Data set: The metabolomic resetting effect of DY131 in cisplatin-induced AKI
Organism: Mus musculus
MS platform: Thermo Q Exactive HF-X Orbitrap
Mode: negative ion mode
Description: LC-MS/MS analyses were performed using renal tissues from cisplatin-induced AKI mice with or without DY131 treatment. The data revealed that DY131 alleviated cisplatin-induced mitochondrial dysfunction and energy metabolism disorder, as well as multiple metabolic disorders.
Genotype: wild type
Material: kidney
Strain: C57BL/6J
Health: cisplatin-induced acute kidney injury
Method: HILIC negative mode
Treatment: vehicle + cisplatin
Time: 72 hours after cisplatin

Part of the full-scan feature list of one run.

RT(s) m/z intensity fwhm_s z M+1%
385 156.027 3.5e5 5 - -
386 103.002 1.4e6 8 1 3
388 224.022 9.0e5 5 - -
391 167.996 3.7e5 10 - -
391 152.985 3.3e5 4 - -
393 161.045 8.4e6 5 1 6
393 99.044 5.3e5 5 - -
396 145.061 2.2e7 6 1 6
396 127.050 1.2e6 6 - -
396 313.113 6.4e5 6 1 10
396 128.034 6.0e5 6 - -
396 230.039 3.4e5 7 - -
397 187.060 6.4e5 4 - -
397 197.032 9.5e5 4 - -
398 104.034 1.0e6 6 - -
399 115.002 6.1e6 4 - -
400 131.045 1.0e6 6 1 4
401 195.050 9.9e5 6 1 7
401 189.076 4.2e5 4 - -
402 135.029 6.2e5 5 - -
403 159.065 3.2e5 5 - -
405 101.023 3.1e6 15 1 4
407 242.079 2.6e7 4 1 7
407 316.116 2.3e7 4 1 11
407 573.220 7.6e5 4 1 14
407 171.005 5.4e5 4 - -
407 168.042 3.4e5 4 - -
407 428.109 3.3e5 4 - -
407 302.100 3.0e5 5 - -
408 117.018 2.1e7 6 1 5
408 99.007 5.4e5 8 - -
408 121.043 4.4e5 4 - -
408 374.121 3.2e5 5 - -
409 202.071 2.7e6 5 1 8
409 138.969 6.6e5 5 - -
410 193.035 2.7e6 4 1 6
410 188.055 1.2e6 4 - -
411 179.055 4.0e7 4 1 6
411 239.077 2.3e7 4 1 9
411 146.045 1.3e6 5 - -
411 87.007 1.0e6 4 - -
411 230.066 8.0e5 7 1 9
411 125.023 7.2e5 4 - -
413 246.098 1.5e6 4 - -
414 214.048 1.6e7 4 1 5
414 253.049 4.5e5 4 - -
414 451.086 3.4e5 3 - -
415 161.045 9.2e6 4 1 7
415 147.029 7.3e6 4 1 5
415 129.018 8.3e5 5 - -
415 143.034 4.8e5 4 - -
415 211.996 3.0e5 4 - -
416 324.093 9.1e5 6 1 13
416 116.034 8.9e5 5 - -
417 288.145 5.1e5 4 - -
419 146.045 6.1e7 5 - -
419 156.029 6.1e6 4 - -
419 102.055 5.2e6 5 - -
419 128.034 4.4e6 5 - -
419 174.040 3.3e6 5 1 7
419 148.049 4.6e5 4 - -
419 205.071 3.8e5 4 - -
419 152.058 4.7e5 4 - -
419 315.080 4.7e5 5 - -
419 784.146 4.2e5 4 1 24
420 232.082 5.6e5 3 - -
422 250.057 5.1e5 8 - -
424 218.066 2.4e6 4 1 9
426 133.013 1.6e7 7 1 4
426 115.002 1.2e6 7 - -
427 132.029 4.5e6 7 - -
430 273.038 1.1e6 4 - -
430 382.100 2.9e5 4 - -
431 160.060 4.6e6 5 - -
431 116.070 3.0e5 6 - -
431 351.056 1.2e6 4 1 12
432 486.042 3.1e5 4 - -
433 177.039 5.5e5 4 - -
435 198.016 6.0e5 4 - -
442 110.984 7.6e5 6 - -
443 203.066 7.7e5 5 1 7
443 185.056 2.9e5 5 - -
445 558.065 1.0e6 4 1 19
447 135.970 4.2e5 113 - -
450 346.056 2.2e6 6 1 10
451 153.990 9.7e5 3 - -
452 274.104 7.0e5 4 - -
453 174.936 6.6e5 8 - -
453 239.016 4.7e5 12 1 8
454 96.959 3.9e7 6 - -
454 194.926 1.1e7 4 - -
454 171.005 5.0e6 7 1 4
454 606.074 1.9e6 5 1 22
454 98.955 1.6e6 6 - -
454 196.922 1.0e6 4 - -
454 302.533 3.5e5 4 - -
455 268.973 7.5e5 8 - -
458 138.979 1.2e6 9 - -
458 236.947 3.5e5 6 - -
460 173.008 2.7e6 5 1 6
